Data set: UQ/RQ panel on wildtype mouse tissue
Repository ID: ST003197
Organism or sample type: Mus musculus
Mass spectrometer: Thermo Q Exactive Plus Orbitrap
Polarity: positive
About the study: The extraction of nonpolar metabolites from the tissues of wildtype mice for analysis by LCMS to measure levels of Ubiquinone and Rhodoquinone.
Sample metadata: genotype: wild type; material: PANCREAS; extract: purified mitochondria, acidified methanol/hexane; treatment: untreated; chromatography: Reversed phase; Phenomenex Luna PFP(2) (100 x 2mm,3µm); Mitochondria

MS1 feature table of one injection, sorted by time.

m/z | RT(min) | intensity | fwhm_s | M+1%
606.551 | 3.88 | 8.2e4 | 206 | 27
626.522 | 3.88 | 5.3e4 | 105 | -
877.562 | 3.88 | 5.2e4 | 81 | -
819.594 | 3.88 | 5.1e4 | 68 | -
655.566 | 3.88 | 5.0e4 | 147 | 44
600.511 | 3.88 | 4.3e4 | 49 | -
901.560 | 3.88 | 2.2e4 | 15 | -
743.546 | 3.89 | 3.0e4 | 7 | -
775.552 | 3.89 | 2.9e4 | 6 | -
846.622 | 3.90 | 3.3e4 | 16 | -
601.521 | 3.90 | 3.1e4 | 59 | -
761.217 | 3.90 | 2.2e4 | 39 | -
903.571 | 3.91 | 4.0e4 | 12 | -
820.603 | 3.91 | 3.9e4 | 7 | -
654.553 | 3.91 | 3.6e4 | 11 | -
665.464 | 3.91 | 2.8e4 | 7 | -
798.548 | 3.92 | 4.4e4 | 4 | -
694.480 | 3.92 | 3.0e4 | 15 | -
880.503 | 3.92 | 2.6e4 | 12 | -
634.539 | 3.92 | 2.6e4 | 3 | -
675.569 | 3.93 | 7.8e4 | 4 | -
881.514 | 3.93 | 2.7e4 | 45 | -
741.536 | 3.93 | 2.2e4 | 9 | -
788.310 | 3.94 | 8.2e4 | 5 | 49
800.538 | 3.94 | 7.9e4 | 7 | -
788.857 | 3.94 | 7.7e4 | 6 | 52
948.745 | 3.94 | 7.3e4 | 9 | 62
864.660 | 3.94 | 7.0e4 | 2 | -
898.737 | 3.94 | 6.4e4 | 10 | 55
856.583 | 3.94 | 5.6e4 | 5 | -
896.713 | 3.94 | 5.5e4 | 3 | 50
894.701 | 3.94 | 5.3e4 | 10 | 56
950.762 | 3.94 | 4.5e4 | 12 | 57
824.617 | 3.94 | 4.3e4 | 5 | -
859.732 | 3.94 | 4.0e4 | 10 | 71
860.605 | 3.94 | 3.5e4 | 2 | -
979.790 | 3.94 | 3.4e4 | 11 | -
801.554 | 3.94 | 3.0e4 | 13 | -
801.681 | 3.94 | 2.8e4 | 12 | -
852.552 | 3.94 | 2.7e4 | 13 | -
611.538 | 3.94 | 2.7e4 | 15 | -
855.576 | 3.94 | 2.4e4 | 12 | -
974.757 | 3.94 | 2.4e4 | 5 | -
913.757 | 3.94 | 2.2e4 | 9 | -
773.602 | 3.95 | 7.8e4 | 9 | -
822.613 | 3.95 | 6.9e4 | 20 | -
803.535 | 3.95 | 6.5e4 | 5 | -
976.775 | 3.95 | 6.2e4 | 10 | 53
940.778 | 3.95 | 6.0e4 | 11 | 61
743.559 | 3.95 | 3.8e4 | 14 | -
882.601 | 3.95 | 3.6e4 | 7 | -
712.488 | 3.96 | 4.3e4 | 8 | 51
912.568 | 3.96 | 2.2e4 | 9 | -
843.684 | 3.97 | 6.1e4 | 10 | -
731.603 | 3.97 | 5.0e4 | 6 | -
820.619 | 3.97 | 4.5e4 | 17 | -
614.486 | 3.97 | 3.6e4 | 6 | -
601.514 | 3.97 | 2.5e4 | 6 | -
731.587 | 3.98 | 5.2e4 | 7 | -
928.584 | 3.98 | 2.7e4 | 17 | -
854.579 | 3.99 | 4.5e4 | 11 | -
623.502 | 3.99 | 3.7e4 | 12 | 57
910.756 | 3.99 | 2.6e4 | 10 | -
775.624 | 4.00 | 5.7e4 | 10 | -
803.654 | 4.00 | 5.7e4 | 7 | -
864.639 | 4.00 | 5.1e4 | 6 | 43
733.562 | 4.00 | 5.0e4 | 16 | -
912.763 | 4.00 | 3.8e4 | 10 | -
978.784 | 4.01 | 6.5e4 | 7 | -
885.746 | 4.01 | 5.6e4 | 9 | -
872.725 | 4.01 | 4.2e4 | 8 | -
846.604 | 4.01 | 4.1e4 | 9 | -
892.680 | 4.01 | 3.9e4 | 19 | -
690.502 | 4.01 | 2.2e4 | 5 | -
858.728 | 4.02 | 6.6e4 | 12 | -
887.757 | 4.02 | 4.9e4 | 11 | 61
700.544 | 4.02 | 4.1e4 | 5 | -
799.553 | 4.03 | 2.5e4 | 15 | -
692.519 | 4.03 | 2.3e4 | 13 | -
647.358 | 4.03 | 2.2e4 | 7 | -
884.549 | 4.04 | 3.8e4 | 20 | -
854.585 | 4.06 | 4.5e4 | 14 | -
723.052 | 4.06 | 2.7e4 | 4 | -
610.510 | 4.06 | 2.3e4 | 4 | -
723.514 | 4.07 | 6.0e4 | 11 | -
679.481 | 4.07 | 5.7e4 | 8 | -
749.509 | 4.07 | 4.2e4 | 4 | -
938.453 | 4.08 | 3.0e4 | 10 | -
710.493 | 4.08 | 2.5e4 | 6 | -
864.511 | 4.08 | 2.5e4 | 3 | -
684.567 | 4.08 | 2.5e4 | 4 | -
682.497 | 4.08 | 2.3e4 | 6 | -
635.468 | 4.09 | 7.7e4 | 9 | -
606.462 | 4.09 | 4.7e4 | 5 | -
602.446 | 4.09 | 2.5e4 | 6 | -
611.182 | 4.09 | 2.4e4 | 5 | -
665.466 | 4.10 | 6.5e4 | 7 | 25
748.505 | 4.10 | 6.3e4 | 3 | -
731.576 | 4.10 | 4.7e4 | 7 | -
696.503 | 4.10 | 4.5e4 | 12 | 60
